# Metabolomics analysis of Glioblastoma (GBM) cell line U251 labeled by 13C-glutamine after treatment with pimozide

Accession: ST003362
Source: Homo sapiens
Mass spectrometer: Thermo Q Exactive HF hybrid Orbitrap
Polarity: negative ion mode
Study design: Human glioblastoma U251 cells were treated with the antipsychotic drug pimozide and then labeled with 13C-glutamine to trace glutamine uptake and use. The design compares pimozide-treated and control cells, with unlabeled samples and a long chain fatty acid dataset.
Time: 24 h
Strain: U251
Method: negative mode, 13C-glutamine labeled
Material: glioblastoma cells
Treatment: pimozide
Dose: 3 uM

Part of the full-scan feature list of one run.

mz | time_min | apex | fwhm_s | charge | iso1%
360.009 | 4.80 | 2.7e5 | 1 | - | -
376.003 | 4.80 | 1.9e5 | 1 | - | -
287.011 | 4.80 | 1.9e5 | 2 | - | -
146.082 | 4.81 | 1.6e6 | 2 | 1 | 7
133.051 | 4.81 | 1.4e6 | 2 | 1 | 3
88.040 | 4.81 | 1.0e6 | 2 | - | -
178.880 | 4.81 | 8.4e5 | 1 | - | -
160.062 | 4.81 | 8.0e5 | 2 | - | -
303.082 | 4.81 | 7.9e5 | 5 | - | -
317.022 | 4.81 | 7.3e5 | 2 | - | -
218.817 | 4.81 | 6.9e5 | 1 | - | -
220.813 | 4.81 | 6.7e5 | 1 | - | -
157.901 | 4.81 | 5.7e5 | 2 | 1 | 7
316.080 | 4.81 | 5.4e5 | 2 | - | -
276.061 | 4.81 | 5.2e5 | 2 | - | -
267.009 | 4.81 | 4.3e5 | 3 | - | -
180.878 | 4.81 | 3.9e5 | 1 | - | -
334.023 | 4.81 | 3.3e5 | 2 | - | -
273.030 | 4.81 | 3.1e5 | 2 | - | -
316.034 | 4.81 | 2.9e5 | 2 | - | -
331.022 | 4.81 | 2.6e5 | 2 | - | -
199.880 | 4.81 | 2.5e5 | 1 | - | -
241.823 | 4.81 | 1.9e5 | 1 | - | -
282.102 | 4.81 | 4.2e5 | 3 | - | -
352.162 | 4.81 | 2.8e5 | 2 | 1 | 14
222.811 | 4.81 | 2.6e5 | 1 | - | -
342.967 | 4.81 | 5.5e5 | 3 | - | -
204.993 | 4.81 | 4.1e5 | 2 | - | -
382.939 | 4.81 | 3.6e5 | 3 | - | -
380.941 | 4.81 | 1.1e6 | 3 | - | -
284.999 | 4.81 | 4.2e5 | 3 | - | -
344.965 | 4.81 | 3.3e5 | 3 | - | -
299.016 | 4.81 | 2.5e5 | 3 | - | -
330.101 | 4.81 | 2.1e5 | 2 | - | -
223.003 | 4.81 | 1.9e5 | 2 | - | -
352.997 | 4.82 | 5.1e5 | 3 | - | -
226.994 | 4.82 | 2.0e5 | 2 | - | -
235.003 | 4.82 | 1.9e5 | 6 | - | -
301.026 | 4.82 | 1.9e5 | 3 | - | -
201.802 | 4.82 | 8.3e5 | 11 | - | -
346.112 | 4.82 | 3.3e5 | 2 | - | -
337.002 | 4.82 | 3.2e5 | 2 | - | -
378.945 | 4.82 | 1.2e6 | 3 | 1 | 15
129.019 | 4.82 | 7.7e5 | 2 | - | -
193.815 | 4.82 | 4.0e5 | 10 | - | -
363.027 | 4.82 | 4.3e5 | 3 | 1 | 24
285.125 | 4.82 | 4.2e5 | 2 | 1 | 21
621.178 | 4.83 | 2.9e5 | 17 | - | -
101.941 | 4.83 | 1.8e5 | 17 | - | -
130.087 | 4.83 | 3.0e5 | 33 | - | -
616.161 | 4.84 | 7.9e5 | 32 | 1 | 21
234.044 | 4.84 | 6.2e5 | 1 | 1 | 10
98.939 | 4.84 | 2.5e5 | 17 | - | -
118.924 | 4.84 | 1.2e6 | 17 | - | -
611.145 | 4.84 | 5.6e5 | 31 | - | -
568.361 | 4.84 | 2.9e5 | 2 | 1 | 31
200.056 | 4.84 | 1.9e5 | 1 | - | -
101.934 | 4.84 | 5.5e5 | 18 | - | -
115.004 | 4.85 | 1.7e6 | 1 | 1 | 4
566.346 | 4.85 | 2.9e5 | 2 | 1 | 30
71.014 | 4.85 | 2.2e5 | 2 | - | -
145.924 | 4.85 | 3.4e5 | 18 | - | -
272.980 | 4.86 | 2.3e5 | 2 | - | -
116.921 | 4.86 | 2.2e5 | 44 | - | -
540.329 | 4.87 | 5.7e5 | 2 | 1 | 29
139.007 | 4.88 | 5.0e5 | 1 | - | -
137.010 | 4.88 | 3.5e5 | 2 | - | -
181.051 | 4.89 | 4.9e5 | 2 | 1 | 10
252.087 | 4.90 | 1.0e6 | 2 | 1 | 14
216.944 | 4.90 | 6.9e5 | 2 | 1 | 15
220.958 | 4.90 | 5.0e5 | 2 | - | -
73.029 | 4.90 | 5.3e5 | 2 | 1 | 6
76.039 | 4.90 | 2.6e5 | 2 | - | -
120.029 | 4.90 | 2.5e5 | 2 | - | -
277.860 | 4.90 | 2.4e5 | 2 | - | -
279.857 | 4.90 | 2.1e5 | 2 | - | -
99.009 | 4.90 | 2.0e5 | 2 | - | -
128.933 | 4.91 | 5.0e5 | 2 | 1 | 8
306.833 | 4.91 | 4.2e5 | 3 | - | -
245.917 | 4.91 | 2.6e5 | 3 | 1 | 15
82.946 | 4.91 | 1.9e5 | 2 | - | -
145.992 | 4.91 | 1.8e6 | 3 | 1 | 4
126.936 | 4.91 | 7.4e5 | 2 | - | -
509.288 | 4.91 | 4.2e5 | 3 | 1 | 28
308.830 | 4.91 | 3.9e5 | 3 | 1 | 4
144.030 | 4.91 | 5.0e5 | 6 | 1 | 7
146.966 | 4.92 | 2.5e5 | 6 | - | -
128.010 | 4.93 | 2.5e5 | 10 | - | -
126.905 | 4.94 | 4.1e5 | 2 | - | -
483.272 | 4.94 | 2.0e5 | 3 | - | -
357.177 | 4.95 | 2.0e5 | 2 | 1 | 19
153.981 | 4.95 | 1.2e6 | 2 | - | -
175.025 | 4.95 | 4.1e5 | 5 | - | -
261.070 | 4.95 | 3.4e5 | 3 | 1 | 15
124.991 | 4.96 | 6.9e5 | 2 | - | -
96.960 | 4.96 | 1.9e5 | 3 | - | -
102.957 | 4.96 | 2.1e5 | 18 | - | -
160.007 | 4.97 | 2.6e5 | 3 | - | -
216.087 | 4.97 | 1.6e6 | 2 | 1 | 11
213.880 | 4.97 | 5.5e5 | 11 | - | -
